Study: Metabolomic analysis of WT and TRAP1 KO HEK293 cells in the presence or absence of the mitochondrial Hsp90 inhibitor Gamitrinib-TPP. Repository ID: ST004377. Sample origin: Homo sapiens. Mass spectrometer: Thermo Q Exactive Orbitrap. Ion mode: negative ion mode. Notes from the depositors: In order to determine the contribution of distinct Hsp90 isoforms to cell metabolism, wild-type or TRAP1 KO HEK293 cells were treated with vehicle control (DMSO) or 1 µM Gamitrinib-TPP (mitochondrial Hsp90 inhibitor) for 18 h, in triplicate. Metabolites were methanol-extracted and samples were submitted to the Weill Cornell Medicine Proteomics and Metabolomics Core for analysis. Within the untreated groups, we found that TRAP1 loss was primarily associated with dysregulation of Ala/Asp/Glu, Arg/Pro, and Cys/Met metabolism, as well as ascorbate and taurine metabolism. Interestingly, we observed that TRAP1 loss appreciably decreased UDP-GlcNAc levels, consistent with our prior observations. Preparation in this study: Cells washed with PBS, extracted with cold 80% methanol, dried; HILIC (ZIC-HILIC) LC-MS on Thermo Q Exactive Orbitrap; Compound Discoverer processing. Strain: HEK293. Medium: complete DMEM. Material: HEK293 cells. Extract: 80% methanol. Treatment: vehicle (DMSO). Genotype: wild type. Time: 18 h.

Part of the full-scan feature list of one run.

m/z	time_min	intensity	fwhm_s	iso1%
240.085	7.38	3.0e4	10	-
392.070	7.38	2.9e4	27	-
203.030	7.38	2.5e4	47	-
267.074	7.40	1.8e5	16	10
382.110	7.40	1.5e5	14	-
124.004	7.40	1.1e5	31	-
146.082	7.40	8.2e4	11	-
276.062	7.40	4.3e4	15	-
398.084	7.40	3.9e4	12	-
322.088	7.40	3.6e4	12	-
459.196	7.40	2.6e4	6	-
176.093	7.42	1.6e5	16	-
141.030	7.42	1.4e5	16	-
322.077	7.42	1.3e5	12	-
219.101	7.42	4.7e4	12	-
404.092	7.42	3.4e4	12	-
244.100	7.42	3.3e4	10	-
321.081	7.42	3.2e4	9	-
286.091	7.42	3.0e4	9	-
464.113	7.44	3.7e4	15	-
314.928	7.46	2.9e4	37	-
207.078	7.48	3.4e4	14	-
147.066	7.54	8.7e4	13	-
212.054	7.54	7.1e4	14	-
141.022	7.54	6.7e4	130	-
283.128	7.54	3.5e4	11	-
148.008	7.56	7.6e4	16	-
155.010	7.56	3.3e4	78	-
119.039	7.56	2.9e4	40	-
196.073	7.59	6.2e4	14	-
214.070	7.59	5.8e4	38	-
162.042	7.61	3.7e4	19	-
295.097	7.61	3.5e4	16	-
400.058	7.61	2.6e4	18	-
130.095	7.63	6.6e4	11	-
131.093	7.63	6.4e4	15	-
130.097	7.63	4.1e4	11	-
136.052	7.63	3.7e4	105	-
144.021	7.63	2.9e4	8	-
130.074	7.63	2.6e4	10	-
130.100	7.63	2.6e4	8	-
283.164	7.65	3.3e5	15	14
131.084	7.65	1.3e5	16	-
272.099	7.65	1.3e5	18	16
130.094	7.65	1.1e5	18	-
354.102	7.65	1.0e5	19	26
376.097	7.65	1.0e5	16	-
141.011	7.65	7.8e4	29	-
190.043	7.65	7.6e4	19	-
334.086	7.65	7.0e4	16	-
436.105	7.65	6.0e4	18	-
452.083	7.65	5.6e4	18	-
365.167	7.65	4.1e4	13	-
130.103	7.65	2.5e4	10	-
294.094	7.67	2.8e5	16	-
188.046	7.67	2.4e5	20	-
181.072	7.67	2.2e5	16	-
215.065	7.67	1.9e5	20	-
141.030	7.67	1.7e5	41	-
198.075	7.67	9.3e4	14	-
458.100	7.67	5.2e4	16	-
304.053	7.67	4.3e4	22	-
352.105	7.67	3.2e4	99	-
130.083	7.69	2.5e5	14	-
130.083	7.69	2.3e5	8	-
190.072	7.69	2.0e5	15	-
144.067	7.69	1.6e5	18	-
170.080	7.69	1.4e5	38	-
124.004	7.69	9.9e4	20	-
288.077	7.69	8.3e4	15	-
262.955	7.69	7.8e4	88	-
121.051	7.69	7.5e4	16	-
534.085	7.69	3.7e4	19	-
310.068	7.69	3.2e4	16	-
616.092	7.69	2.6e4	11	-
181.051	7.71	4.4e5	14	9
370.080	7.71	7.7e4	18	-
169.062	7.71	6.8e4	23	-
518.109	7.71	4.8e4	19	-
416.089	7.71	3.5e4	38	-
216.088	7.75	6.3e4	18	-
128.005	7.75	3.1e4	198	-
231.045	7.77	5.6e4	14	-
185.057	7.77	3.2e4	32	-
94.991	7.80	1.1e5	21	-
172.062	7.80	7.7e4	18	-
142.026	7.80	4.1e4	22	-
278.987	7.80	3.6e4	48	-
196.029	7.82	1.2e5	16	-
141.012	7.82	7.2e4	44	-
178.018	7.84	5.0e4	16	-
336.899	7.84	3.3e4	68	-
238.995	7.84	3.2e4	152	-
173.958	7.86	1.3e5	74	12
381.009	7.86	8.3e4	17	-
174.955	7.86	7.6e4	87	-
302.948	7.86	3.2e4	51	-
403.000	7.86	2.8e4	38	-
326.125	7.88	2.1e5	14	17
284.030	7.88	3.2e4	23	-
